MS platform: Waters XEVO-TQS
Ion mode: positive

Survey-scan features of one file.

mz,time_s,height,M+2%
349.031,813,1.0e6,-
475.971,813,9.5e5,-
305.308,816,2.2e6,-
359.146,816,1.7e6,-
564.114,816,1.5e6,-
157.871,816,1.4e6,-
368.044,816,1.3e6,-
198.717,819,2.6e6,-
207.167,819,2.0e6,-
167.026,819,1.5e6,-
368.492,819,1.5e6,-
349.159,819,1.4e6,-
118.881,819,1.4e6,-
181.623,819,1.3e6,-
721.319,819,1.3e6,-
336.996,819,1.2e6,-
395.442,819,1.1e6,-
119.201,823,1.9e6,-
268.114,823,1.6e6,-
360.938,823,1.6e6,-
395.186,823,1.5e6,-
336.868,823,1.4e6,-
476.162,823,9.0e5,-
422.200,826,1.8e6,-
368.108,826,1.7e6,-
368.172,826,1.5e6,-
139.113,826,1.3e6,-
141.930,829,2.0e6,-
360.874,829,2.0e6,-
422.136,829,1.6e6,-
361.130,832,1.7e6,-
181.431,832,1.6e6,-
358.633,832,1.3e6,-
564.242,832,1.3e6,-
371.244,832,1.2e6,-
337.188,832,1.1e6,-
167.539,835,1.5e6,-
269.714,835,9.9e5,-
118.817,835,9.9e5,-
525.067,835,8.3e5,-
